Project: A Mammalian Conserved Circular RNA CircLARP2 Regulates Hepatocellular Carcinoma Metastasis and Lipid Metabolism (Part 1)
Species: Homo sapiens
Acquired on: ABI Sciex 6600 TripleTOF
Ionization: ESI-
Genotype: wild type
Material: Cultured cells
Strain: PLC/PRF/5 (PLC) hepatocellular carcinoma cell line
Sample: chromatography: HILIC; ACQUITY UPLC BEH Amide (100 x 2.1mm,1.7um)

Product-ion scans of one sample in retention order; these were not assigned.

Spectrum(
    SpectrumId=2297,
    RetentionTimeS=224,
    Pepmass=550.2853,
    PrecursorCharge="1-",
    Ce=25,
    ions=[(465.307, 100), (278.915, 92), (550.284, 65), (346.903, 23), (414.890, 11), (435.987, 11), (262.903, 9), (209.929, 9), (158.009, 8)]
)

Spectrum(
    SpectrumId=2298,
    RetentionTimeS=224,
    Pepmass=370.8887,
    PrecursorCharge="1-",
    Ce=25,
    ions=[(166.924, 100), (174.956, 56), (213.771, 44), (234.914, 20), (280.182, 14), (83.036, 13), (174.790, 11), (271.135, 11)]
)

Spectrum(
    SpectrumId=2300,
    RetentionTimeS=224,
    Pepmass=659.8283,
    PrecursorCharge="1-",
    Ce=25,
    ions=[(112.985, 100), (428.059, 54), (162.910, 50), (217.759, 48), (267.167, 46), (553.127, 45)]
)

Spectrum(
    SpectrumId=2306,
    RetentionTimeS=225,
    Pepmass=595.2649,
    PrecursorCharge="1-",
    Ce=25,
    ions=[(595.264, 100), (465.306, 60), (180.912, 8), (96.959, 8), (174.955, 7), (231.274, 6), (496.774, 5), (433.219, 5), (164.091, 4)]
)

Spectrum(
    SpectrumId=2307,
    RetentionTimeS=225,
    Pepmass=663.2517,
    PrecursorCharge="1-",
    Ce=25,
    ions=[(595.264, 100), (174.956, 36), (465.308, 26), (112.985, 11), (301.940, 10), (304.915, 10), (640.807, 9), (196.154, 7), (158.865, 7)]
)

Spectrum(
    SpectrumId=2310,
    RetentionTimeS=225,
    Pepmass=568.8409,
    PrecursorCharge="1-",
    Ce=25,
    ions=[(154.400, 100), (90.378, 83)]
)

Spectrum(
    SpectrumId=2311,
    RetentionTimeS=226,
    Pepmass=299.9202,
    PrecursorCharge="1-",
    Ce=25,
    ions=[(187.942, 100), (231.933, 53), (159.074, 48), (278.041, 46)]
)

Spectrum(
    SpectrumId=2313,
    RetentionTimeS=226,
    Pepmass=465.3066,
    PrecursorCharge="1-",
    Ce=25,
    ions=[(465.306, 100), (96.959, 9)]
)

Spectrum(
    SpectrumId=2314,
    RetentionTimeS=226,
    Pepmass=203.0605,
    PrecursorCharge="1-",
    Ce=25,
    ions=[(161.013, 100), (203.061, 21), (156.999, 8), (114.938, 8), (118.966, 7), (158.998, 5)]
)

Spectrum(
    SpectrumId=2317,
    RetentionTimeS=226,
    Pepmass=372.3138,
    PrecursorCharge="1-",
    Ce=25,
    ions=[(174.956, 100), (304.915, 52), (214.889, 10), (301.939, 6), (325.879, 5), (271.325, 5), (90.065, 4)]
)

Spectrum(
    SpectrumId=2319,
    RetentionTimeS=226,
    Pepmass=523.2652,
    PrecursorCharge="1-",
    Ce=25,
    ions=[(465.307, 100), (523.266, 65), (214.813, 16), (214.792, 13), (318.906, 12), (312.795, 10), (174.957, 9), (366.652, 9)]
)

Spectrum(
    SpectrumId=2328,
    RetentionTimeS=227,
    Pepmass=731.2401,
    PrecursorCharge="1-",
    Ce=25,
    ions=[(595.263, 100), (174.956, 47), (214.103, 24), (465.307, 23), (112.985, 17), (102.956, 14), (687.288, 14), (663.256, 13), (687.429, 12), (86.915, 12), (443.204, 11), (435.358, 11), (354.891, 11), (304.916, 11)]
)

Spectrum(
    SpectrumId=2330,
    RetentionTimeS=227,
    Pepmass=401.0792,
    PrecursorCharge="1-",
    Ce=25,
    ions=[(112.985, 100), (331.110, 77), (357.090, 50), (313.100, 29), (264.939, 22), (248.905, 20), (180.973, 19), (307.023, 14), (275.796, 13), (320.107, 12)]
)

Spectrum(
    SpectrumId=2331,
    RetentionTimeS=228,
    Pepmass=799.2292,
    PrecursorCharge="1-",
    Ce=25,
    ions=[(595.265, 100), (174.956, 59), (465.304, 37), (112.985, 27), (193.851, 22), (360.688, 20), (582.449, 20), (137.066, 19), (102.940, 18)]
)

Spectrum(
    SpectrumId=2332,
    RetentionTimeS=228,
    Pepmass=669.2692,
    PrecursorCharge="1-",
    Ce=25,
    ions=[(465.305, 100), (533.294, 23), (112.985, 11), (174.956, 9), (425.920, 7), (418.867, 6), (94.097, 5)]
)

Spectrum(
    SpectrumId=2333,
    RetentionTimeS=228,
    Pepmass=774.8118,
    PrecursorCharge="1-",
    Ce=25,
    ions=[(304.915, 100), (434.875, 94), (217.951, 63), (112.985, 50)]
)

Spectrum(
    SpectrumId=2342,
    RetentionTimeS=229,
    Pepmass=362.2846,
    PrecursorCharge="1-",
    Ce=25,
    ions=[(158.978, 100), (164.927, 39), (226.967, 32), (294.887, 22), (248.908, 19), (174.955, 18), (242.245, 14), (211.905, 14), (236.742, 13)]
)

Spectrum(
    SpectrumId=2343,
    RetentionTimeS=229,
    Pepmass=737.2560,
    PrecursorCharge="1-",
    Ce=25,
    ions=[(465.308, 100), (533.294, 45), (112.985, 29), (174.955, 20), (239.982, 15), (80.991, 13), (214.904, 13)]
)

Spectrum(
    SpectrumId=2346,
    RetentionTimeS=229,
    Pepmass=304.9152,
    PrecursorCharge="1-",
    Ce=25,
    ions=[(174.956, 100), (146.961, 17), (304.916, 4)]
)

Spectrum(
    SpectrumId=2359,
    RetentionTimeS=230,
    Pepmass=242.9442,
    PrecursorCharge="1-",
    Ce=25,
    ions=[(174.956, 100), (146.961, 26)]
)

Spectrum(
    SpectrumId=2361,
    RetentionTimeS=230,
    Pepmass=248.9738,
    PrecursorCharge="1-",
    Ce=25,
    ions=[(112.985, 100), (248.974, 91), (180.912, 16), (180.924, 9), (180.973, 2)]
)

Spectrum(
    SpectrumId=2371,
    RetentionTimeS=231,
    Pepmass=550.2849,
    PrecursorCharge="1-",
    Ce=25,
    ions=[(465.307, 100), (278.916, 98), (550.284, 68), (213.816, 27), (346.903, 21), (414.893, 13), (112.985, 9), (156.960, 8), (301.948, 8)]
)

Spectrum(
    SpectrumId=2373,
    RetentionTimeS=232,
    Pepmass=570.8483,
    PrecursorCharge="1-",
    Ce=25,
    ions=[(304.915, 100), (434.873, 41), (174.956, 33), (217.023, 13), (288.937, 12), (155.836, 10), (221.094, 10), (188.887, 9)]
)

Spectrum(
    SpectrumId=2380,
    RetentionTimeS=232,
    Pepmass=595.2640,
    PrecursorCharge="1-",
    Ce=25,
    ions=[(595.265, 100), (465.306, 44), (215.086, 12), (96.959, 7), (353.347, 7), (347.030, 6), (409.860, 6), (112.985, 5), (97.861, 5), (320.231, 5), (308.189, 5)]
)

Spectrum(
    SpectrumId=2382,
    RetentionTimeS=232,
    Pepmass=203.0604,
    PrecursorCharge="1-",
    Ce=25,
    ions=[(161.013, 100), (203.060, 22), (118.966, 9), (156.999, 9), (114.938, 8), (158.998, 4), (201.045, 3), (184.877, 3)]
)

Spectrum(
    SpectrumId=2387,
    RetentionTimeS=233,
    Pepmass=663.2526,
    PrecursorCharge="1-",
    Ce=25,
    ions=[(595.265, 100), (174.956, 44), (112.985, 24), (453.888, 16), (322.893, 15), (267.254, 14), (330.809, 14), (628.646, 13), (503.718, 13), (118.031, 12)]
)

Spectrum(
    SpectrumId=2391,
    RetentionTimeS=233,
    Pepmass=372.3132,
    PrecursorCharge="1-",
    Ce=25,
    ions=[(174.956, 100), (304.915, 51), (235.927, 8), (216.122, 7), (276.919, 4), (301.944, 4)]
)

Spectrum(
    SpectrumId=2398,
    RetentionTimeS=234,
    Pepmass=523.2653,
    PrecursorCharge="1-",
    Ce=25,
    ions=[(465.307, 100), (523.265, 54), (174.956, 28), (112.985, 22)]
)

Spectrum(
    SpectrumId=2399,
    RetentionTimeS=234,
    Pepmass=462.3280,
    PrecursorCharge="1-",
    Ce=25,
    ions=[(462.328, 100), (174.956, 14), (190.929, 5), (242.944, 4), (213.114, 4), (189.933, 4), (76.892, 4), (78.973, 4), (124.067, 4)]
)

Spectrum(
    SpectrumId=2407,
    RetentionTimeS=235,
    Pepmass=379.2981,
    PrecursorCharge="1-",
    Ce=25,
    ions=[(174.956, 100), (242.944, 13), (335.307, 7), (146.961, 6), (379.298, 6), (310.874, 2)]
)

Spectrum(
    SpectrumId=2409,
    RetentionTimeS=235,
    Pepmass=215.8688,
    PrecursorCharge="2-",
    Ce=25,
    ions=[(125.873, 100), (157.863, 98), (267.479, 12), (298.675, 10), (84.545, 9), (82.534, 9), (421.259, 9), (290.960, 9)]
)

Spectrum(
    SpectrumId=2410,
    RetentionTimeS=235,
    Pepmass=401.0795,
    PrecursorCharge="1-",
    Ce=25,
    ions=[(112.985, 100), (331.110, 67), (357.091, 58), (248.906, 21), (313.100, 20), (264.940, 18), (304.104, 16), (217.948, 15), (307.025, 14), (331.070, 13)]
)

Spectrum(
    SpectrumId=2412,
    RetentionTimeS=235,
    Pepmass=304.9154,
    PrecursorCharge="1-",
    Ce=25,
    ions=[(174.956, 100), (146.961, 17), (304.915, 3)]
)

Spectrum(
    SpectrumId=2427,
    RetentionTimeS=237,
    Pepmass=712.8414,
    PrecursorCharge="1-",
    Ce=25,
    ions=[(304.915, 100), (372.904, 23), (174.957, 20), (112.985, 19), (215.021, 17), (222.036, 12), (508.823, 12), (371.669, 9), (384.244, 9), (202.821, 9)]
)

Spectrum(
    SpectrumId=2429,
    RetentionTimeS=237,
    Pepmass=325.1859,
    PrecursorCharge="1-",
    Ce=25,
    ions=[(325.185, 100), (189.008, 28), (174.956, 14), (215.951, 10), (146.961, 9), (126.904, 8), (279.856, 6), (256.865, 5), (178.947, 5), (321.911, 4), (257.834, 4), (87.880, 4)]
)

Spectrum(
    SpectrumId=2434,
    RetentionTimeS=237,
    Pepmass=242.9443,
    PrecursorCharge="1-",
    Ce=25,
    ions=[(174.956, 100), (146.961, 28)]
)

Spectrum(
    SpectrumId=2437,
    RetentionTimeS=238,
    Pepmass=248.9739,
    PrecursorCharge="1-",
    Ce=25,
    ions=[(112.985, 100), (248.974, 91), (180.912, 13), (180.923, 8), (180.973, 3)]
)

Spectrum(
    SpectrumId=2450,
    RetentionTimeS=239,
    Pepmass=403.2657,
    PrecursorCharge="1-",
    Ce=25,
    ions=[(403.266, 100), (213.995, 9), (154.933, 7), (112.985, 7), (198.923, 6), (174.955, 4)]
)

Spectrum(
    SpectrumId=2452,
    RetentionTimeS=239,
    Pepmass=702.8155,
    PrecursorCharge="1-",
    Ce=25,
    ions=[(112.985, 100), (304.915, 93), (301.909, 55), (279.791, 50), (346.904, 50), (75.927, 46)]
)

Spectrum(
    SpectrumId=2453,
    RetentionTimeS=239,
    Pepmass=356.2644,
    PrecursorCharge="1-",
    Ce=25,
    ions=[(174.956, 100), (288.938, 83), (112.986, 63), (301.947, 49), (313.059, 26), (127.132, 24), (141.133, 22)]
)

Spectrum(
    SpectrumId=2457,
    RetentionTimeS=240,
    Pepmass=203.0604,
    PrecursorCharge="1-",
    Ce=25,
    ions=[(161.013, 100), (203.061, 21), (156.999, 9), (118.966, 8), (114.938, 7), (158.997, 3), (201.044, 3)]
)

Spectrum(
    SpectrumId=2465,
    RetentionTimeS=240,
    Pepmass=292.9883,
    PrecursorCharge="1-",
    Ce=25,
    ions=[(89.024, 100), (157.011, 98), (236.106, 74), (221.154, 41), (156.896, 37), (178.949, 34), (174.956, 31), (250.919, 30), (217.951, 29), (156.998, 25), (224.940, 24), (281.725, 20), (159.060, 19)]
)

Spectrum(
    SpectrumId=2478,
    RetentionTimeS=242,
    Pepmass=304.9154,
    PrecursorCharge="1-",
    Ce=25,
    ions=[(174.956, 100), (146.961, 17), (304.915, 4)]
)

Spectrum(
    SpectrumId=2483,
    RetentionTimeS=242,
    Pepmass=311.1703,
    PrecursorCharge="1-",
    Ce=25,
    ions=[(174.956, 100), (146.961, 9), (311.170, 6), (242.944, 4), (282.880, 3)]
)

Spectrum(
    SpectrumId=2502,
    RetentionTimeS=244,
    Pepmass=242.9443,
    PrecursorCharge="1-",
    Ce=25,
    ions=[(174.956, 100), (146.961, 26)]
)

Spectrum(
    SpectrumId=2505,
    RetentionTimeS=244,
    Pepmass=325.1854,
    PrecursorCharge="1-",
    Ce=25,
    ions=[(325.185, 100), (189.008, 34), (174.957, 13), (301.906, 10), (126.905, 10), (146.960, 8), (188.950, 8), (210.950, 7), (165.830, 6), (144.959, 5), (220.106, 5), (144.943, 5), (124.958, 5)]
)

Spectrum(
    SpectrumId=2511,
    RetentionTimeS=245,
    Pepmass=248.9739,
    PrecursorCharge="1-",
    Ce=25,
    ions=[(112.985, 100), (248.974, 90), (180.912, 14), (180.924, 9), (180.972, 3)]
)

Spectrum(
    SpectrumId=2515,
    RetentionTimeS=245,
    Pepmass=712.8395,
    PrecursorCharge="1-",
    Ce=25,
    ions=[(304.915, 100), (112.985, 22), (213.949, 19), (174.957, 16), (372.902, 15), (440.897, 9), (88.026, 6)]
)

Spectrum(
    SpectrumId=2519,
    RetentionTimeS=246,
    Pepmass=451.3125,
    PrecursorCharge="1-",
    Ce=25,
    ions=[(451.312, 100), (213.819, 12), (213.795, 9), (174.957, 8), (314.910, 5), (358.202, 5), (246.919, 5), (159.207, 4)]
)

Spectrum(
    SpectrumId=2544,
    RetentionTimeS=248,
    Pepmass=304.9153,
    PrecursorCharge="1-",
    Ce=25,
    ions=[(174.956, 100), (146.961, 17), (304.916, 3)]
)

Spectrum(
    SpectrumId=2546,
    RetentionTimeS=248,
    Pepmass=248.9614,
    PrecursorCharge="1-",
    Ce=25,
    ions=[(112.985, 100), (180.912, 16), (180.924, 8), (180.972, 3)]
)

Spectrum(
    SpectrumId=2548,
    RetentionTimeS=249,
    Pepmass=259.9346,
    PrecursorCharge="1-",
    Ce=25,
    ions=[(191.946, 100), (163.952, 9), (146.960, 7)]
)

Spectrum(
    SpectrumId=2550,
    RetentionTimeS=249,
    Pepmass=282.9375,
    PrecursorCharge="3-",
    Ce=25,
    ions=[(146.961, 100), (152.978, 32), (214.950, 26), (146.982, 11), (326.752, 10), (165.782, 10), (432.146, 9), (784.667, 9), (236.930, 9), (82.407, 8)]
)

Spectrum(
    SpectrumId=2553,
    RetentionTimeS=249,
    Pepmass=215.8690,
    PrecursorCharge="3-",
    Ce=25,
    ions=[(157.863, 100), (125.873, 91), (78.165, 8), (221.705, 8), (170.180, 7), (76.021, 7), (116.527, 7)]
)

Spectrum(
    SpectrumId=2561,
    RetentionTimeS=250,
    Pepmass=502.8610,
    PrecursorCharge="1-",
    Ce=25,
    ions=[(304.915, 100), (174.956, 44), (434.874, 13), (77.081, 7), (151.981, 7), (407.260, 7), (174.043, 7)]
)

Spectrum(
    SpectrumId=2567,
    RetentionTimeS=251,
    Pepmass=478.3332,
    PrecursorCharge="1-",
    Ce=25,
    ions=[(478.333, 100), (274.905, 52), (342.892, 24), (216.027, 18), (196.038, 15), (206.915, 13), (143.104, 11), (288.083, 11), (204.934, 10), (85.047, 10)]
)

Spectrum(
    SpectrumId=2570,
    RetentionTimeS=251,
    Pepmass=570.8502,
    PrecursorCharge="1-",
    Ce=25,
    ions=[(304.915, 100), (174.956, 41), (434.876, 35), (141.134, 7)]
)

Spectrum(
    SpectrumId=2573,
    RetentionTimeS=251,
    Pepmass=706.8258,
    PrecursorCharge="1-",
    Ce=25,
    ions=[(434.874, 100), (304.915, 90), (112.985, 39), (174.955, 24), (502.868, 20), (261.195, 14), (132.898, 13), (294.715, 13), (82.965, 13)]
)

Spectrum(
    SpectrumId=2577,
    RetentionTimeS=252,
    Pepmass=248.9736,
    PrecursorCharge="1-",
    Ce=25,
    ions=[(112.985, 100), (248.974, 89), (180.912, 14), (180.923, 9), (180.973, 3)]
)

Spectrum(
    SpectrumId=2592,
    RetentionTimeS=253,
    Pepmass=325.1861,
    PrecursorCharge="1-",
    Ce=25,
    ions=[(325.185, 100), (189.008, 31), (174.956, 16), (126.905, 9), (214.121, 9), (146.961, 8), (104.954, 7), (188.949, 7), (214.101, 6), (301.902, 5), (144.944, 5), (274.013, 5), (239.834, 5), (151.973, 5)]
)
